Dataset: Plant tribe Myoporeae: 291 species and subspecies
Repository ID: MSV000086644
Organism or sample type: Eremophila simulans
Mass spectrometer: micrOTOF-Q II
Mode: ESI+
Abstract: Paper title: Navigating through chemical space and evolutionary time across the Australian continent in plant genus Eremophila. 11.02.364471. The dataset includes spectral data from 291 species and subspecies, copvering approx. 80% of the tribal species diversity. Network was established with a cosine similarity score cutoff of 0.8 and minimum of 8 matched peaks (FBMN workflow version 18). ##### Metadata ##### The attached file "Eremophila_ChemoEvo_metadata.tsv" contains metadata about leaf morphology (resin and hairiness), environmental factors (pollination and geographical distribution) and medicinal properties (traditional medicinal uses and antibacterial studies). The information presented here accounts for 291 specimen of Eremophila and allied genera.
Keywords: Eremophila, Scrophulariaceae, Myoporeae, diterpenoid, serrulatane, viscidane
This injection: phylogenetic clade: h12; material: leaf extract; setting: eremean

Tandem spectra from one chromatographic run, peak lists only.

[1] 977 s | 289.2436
(81.0697,18)
(93.0690,11)
(95.0850,33)
(105.0702,23)
(107.0854,13)
(109.1019,12)
(119.0859,12)
(133.1010,100)
(134.1050,11)
(147.1162,10)

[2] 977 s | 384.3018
(81.0683,9)
(95.0861,7)
(133.1012,50)
(147.1177,7)
(175.1468,8)
(189.1636,6)
(193.1581,7)
(271.2426,9)
(289.2527,100)
(290.2558,27)

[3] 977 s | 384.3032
(81.0697,8)
(95.0857,9)
(99.0800,8)
(133.1006,56)
(134.1039,7)
(189.1636,10)
(193.1598,7)
(271.2418,10)
(289.2517,100)
(290.2565,25)

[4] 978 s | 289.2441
(81.0695,20)
(91.0546,10)
(93.0694,8)
(95.0856,28)
(105.0688,14)
(107.0866,10)
(119.0862,10)
(133.1009,100)
(134.1041,11)
(147.1166,12)

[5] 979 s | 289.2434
(81.0698,18)
(91.0539,9)
(93.0695,10)
(95.0853,29)
(105.0697,18)
(107.0865,9)
(119.0852,9)
(133.1011,100)
(134.1044,10)
(147.1171,11)

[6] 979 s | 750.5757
(289.2518,100)
(290.2562,24)
(349.2802,8)
(350.2768,2)
(384.3106,31)
(385.3137,6)

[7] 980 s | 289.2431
(81.0695,18)
(93.0701,10)
(95.0855,29)
(105.0699,20)
(107.0856,10)
(109.1012,9)
(119.0860,10)
(133.1012,100)
(134.1041,10)
(147.1165,13)

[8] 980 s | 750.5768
(289.2515,100)
(290.2541,23)
(349.2697,11)
(350.2788,3)
(366.2979,3)
(366.3481,2)
(384.3105,32)
(385.3139,8)

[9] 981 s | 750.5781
(289.2527,100)
(290.2567,18)
(349.2711,10)
(350.2768,2)
(384.3110,30)
(385.3187,8)

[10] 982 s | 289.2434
(81.0698,21)
(91.0539,11)
(93.0697,11)
(95.0857,30)
(105.0697,16)
(107.0858,11)
(119.0859,8)
(133.1007,100)
(134.1044,10)
(147.1164,13)

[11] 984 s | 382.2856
(95.0859,10)
(133.1007,53)
(161.1313,6)
(189.1628,7)
(193.1593,6)
(215.1867,7)
(271.2400,9)
(287.2421,6)
(289.2504,100)
(290.2557,10)

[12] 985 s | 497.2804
(95.0860,4)
(104.1062,6)
(133.1008,9)
(145.0279,6)
(149.1197,4)
(152.1144,4)
(155.0781,3)
(177.0544,100)
(178.0582,10)
(184.0714,16)

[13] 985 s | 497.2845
(104.1061,8)
(117.0417,4)
(133.1068,8)
(143.0802,4)
(145.0291,10)
(177.0532,100)
(178.0562,16)
(184.0746,19)
(203.2187,3)
(303.2266,4)

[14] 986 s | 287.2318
(81.0697,21)
(91.0536,13)
(93.0697,11)
(95.0866,23)
(105.0700,23)
(107.0858,9)
(119.0874,8)
(133.1014,100)
(145.1011,7)
(147.1156,14)

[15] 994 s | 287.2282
(81.0721,27)
(91.0538,20)
(95.0835,39)
(105.0695,25)
(107.0888,19)
(109.1010,20)
(119.0882,23)
(133.1011,100)
(147.1153,24)
(215.1762,18)

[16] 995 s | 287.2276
(81.0704,25)
(85.0658,10)
(91.0522,17)
(93.0696,13)
(95.0856,22)
(107.0854,13)
(133.1008,100)
(147.1206,14)
(159.1212,10)
(215.1748,12)

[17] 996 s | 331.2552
(81.0692,15)
(95.0889,10)
(105.0675,12)
(107.0858,9)
(133.1002,100)
(134.1038,13)
(135.1179,12)
(147.1168,24)
(159.1168,12)
(215.1772,10)

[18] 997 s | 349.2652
(81.0698,24)
(93.0693,17)
(95.0853,18)
(105.0683,21)
(133.1004,100)
(135.1161,15)
(159.1167,16)
(187.1456,16)
(215.1771,16)
(331.2613,21)

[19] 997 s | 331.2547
(81.0699,15)
(95.0863,19)
(105.0679,21)
(109.1019,11)
(119.0848,15)
(121.1015,10)
(133.0999,100)
(145.1032,17)
(147.1142,12)
(159.1170,15)

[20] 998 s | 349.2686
(81.0713,15)
(95.0851,20)
(107.0863,15)
(131.0845,12)
(133.1006,100)
(145.1017,12)
(159.1153,19)
(175.1463,13)
(271.2433,16)
(331.2610,18)

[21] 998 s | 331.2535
(81.0698,17)
(95.0857,21)
(105.0709,13)
(119.0850,17)
(133.1018,100)
(145.1007,19)
(147.1174,12)
(159.1159,15)
(187.1472,14)
(201.1599,13)

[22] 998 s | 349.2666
(81.0696,17)
(95.0860,14)
(105.0719,12)
(133.1001,100)
(134.1057,11)
(147.1159,13)
(175.1445,11)
(215.1778,10)
(271.2441,18)
(331.2657,16)

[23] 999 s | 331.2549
(81.0686,28)
(95.0845,19)
(105.0691,17)
(119.0850,13)
(133.1016,100)
(145.0980,10)
(147.1146,9)
(187.1462,10)
(215.1783,10)
(271.2422,13)

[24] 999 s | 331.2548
(81.0709,15)
(93.0690,14)
(95.0844,30)
(105.0711,18)
(107.0849,13)
(133.1015,100)
(134.1035,15)
(145.1001,16)
(159.1188,14)
(175.1449,12)

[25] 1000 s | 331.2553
(81.0698,14)
(95.0863,23)
(105.0703,11)
(121.1005,10)
(133.1027,100)
(134.1043,10)
(147.1177,10)
(159.1164,10)
(201.1637,11)
(271.2378,14)

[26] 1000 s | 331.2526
(81.0692,31)
(91.0509,14)
(95.0850,16)
(105.0720,19)
(109.1026,12)
(119.0853,13)
(133.1004,100)
(147.1148,12)
(159.1181,15)
(175.1488,13)

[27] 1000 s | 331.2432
(81.0685,22)
(93.0688,16)
(95.0844,23)
(105.0724,11)
(107.0866,11)
(119.0869,13)
(131.0835,15)
(133.1012,100)
(145.1035,10)
(147.1215,9)

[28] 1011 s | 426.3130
(133.1023,35)
(161.1329,7)
(195.1370,9)
(229.1946,9)
(257.1952,11)
(257.2241,13)
(267.2110,7)
(285.2196,7)
(303.2307,100)
(304.2315,21)

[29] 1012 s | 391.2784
(95.0854,13)
(105.0686,11)
(133.1021,100)
(134.1026,13)
(147.1126,9)
(161.1283,8)
(247.1684,8)
(303.2296,29)
(304.2256,8)
(376.2621,16)

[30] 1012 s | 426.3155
(95.0839,13)
(109.0992,6)
(133.1013,38)
(135.1175,8)
(229.2056,6)
(257.1840,19)
(258.1956,8)
(285.2136,6)
(303.2318,100)
(304.2359,22)
